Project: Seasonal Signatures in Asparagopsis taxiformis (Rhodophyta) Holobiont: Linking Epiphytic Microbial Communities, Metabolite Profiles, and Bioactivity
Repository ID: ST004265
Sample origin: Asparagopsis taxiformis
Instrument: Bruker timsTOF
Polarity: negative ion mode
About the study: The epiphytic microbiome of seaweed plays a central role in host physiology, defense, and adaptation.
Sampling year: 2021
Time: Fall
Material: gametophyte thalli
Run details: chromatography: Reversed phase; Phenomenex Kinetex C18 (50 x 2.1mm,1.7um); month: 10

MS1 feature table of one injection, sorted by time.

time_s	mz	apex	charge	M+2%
544	523.2165	1.7e3	-	-
544	526.2124	1.2e3	-	-
546	581.4334	1.6e3	-	-
548	844.8456	1.6e3	-	-
548	491.1886	1.5e3	-	-
551	152.8835	1.7e3	-	-
555	127.0013	2.0e3	-	-
557	816.5913	1.5e3	-	-
557	160.8432	1.3e3	-	-
563	186.9261	3.0e3	-	-
563	221.1547	2.0e3	-	-
564	299.0273	3.1e3	-	-
564	580.4943	1.6e3	-	-
566	801.5691	2.3e3	-	-
566	743.6394	1.6e3	-	-
568	282.2806	2.1e3	-	-
570	411.1693	2.7e3	-	-
570	421.2814	2.0e3	-	-
570	652.2861	1.6e3	-	-
570	488.2572	1.3e3	-	-
572	305.2489	1.7e3	-	-
574	720.2943	2.8e3	-	-
574	328.2857	2.1e3	-	-
574	473.2801	1.2e3	-	-
578	846.8613	2.8e3	-	-
578	411.2899	2.4e3	-	-
580	309.2801	1.3e3	-	-
581	625.5595	2.5e3	-	-
581	653.4308	2.2e3	-	-
581	510.0706	2.0e3	-	-
581	508.0714	1.6e3	-	-
581	244.8278	1.3e3	-	-
581	565.2468	1.2e3	-	-
583	536.2949	2.1e3	-	-
583	639.5204	1.8e3	-	-
583	654.5395	1.7e3	-	-
583	456.2704	1.6e3	-	-
583	100.9889	1.5e3	-	-
585	733.5936	2.7e3	-	-
585	734.5903	2.5e3	-	-
585	435.2969	2.3e3	-	-
585	595.3798	2.3e3	-	-
585	471.2738	1.7e3	-	-
585	651.5192	1.3e3	-	-
587	423.4205	3.2e3	-	-
587	666.3026	2.9e3	-	-
587	563.2480	2.2e3	-	-
587	448.2403	2.0e3	-	-
587	557.3043	1.5e3	-	-
589	305.0033	2.1e3	-	-
589	345.0157	1.7e3	-	-
593	473.2801	3.2e3	-	-
593	667.3071	1.2e3	-	-
596	457.2583	1.8e3	-	-
596	495.3174	1.3e3	-	-
598	819.3106	1.2e3	-	-
602	925.5652	3.2e3	1	55
602	935.5942	2.5e3	-	-
604	481.3022	3.0e3	-	-
604	833.3263	1.6e3	-	-
606	239.0603	2.9e3	-	-
606	352.2057	1.6e3	-	-
608	165.0410	3.0e3	-	-
608	466.3095	1.8e3	-	-
608	557.2681	1.7e3	-	-
608	367.3573	1.4e3	-	-
610	493.3898	3.2e3	-	-
610	734.3092	2.2e3	-	-
610	332.2896	1.7e3	-	-
612	647.1774	2.6e3	-	-
613	818.3076	3.1e3	-	-
615	392.3117	3.6e3	-	-
615	105.0195	2.9e3	-	-
615	903.6208	2.3e3	-	-
615	556.2683	1.6e3	-	-
615	689.3139	1.4e3	-	-
617	391.0210	2.4e3	-	-
617	889.4635	1.9e3	-	-
617	851.4898	1.8e3	-	-
617	527.2037	1.5e3	-	-
617	475.3435	1.4e3	-	-
619	476.2757	2.9e3	-	-
619	496.2820	2.3e3	-	-
619	556.3035	1.3e3	-	-
619	688.8581	1.1e3	-	-
621	405.0366	2.4e3	-	-
621	395.3893	1.6e3	-	-
621	809.5417	1.4e3	-	-
623	332.2940	3.0e3	-	-
627	789.5642	1.8e3	-	-
627	294.1797	1.5e3	-	-
629	297.0478	2.9e3	-	-
629	793.5435	1.2e3	-	-
630	230.8309	3.6e3	-	-
630	421.1488	2.7e3	-	-
630	699.5067	2.6e3	-	-
630	951.5802	2.5e3	-	-
630	717.5722	2.1e3	-	-
630	553.3116	1.9e3	-	-
630	662.3269	1.8e3	-	-
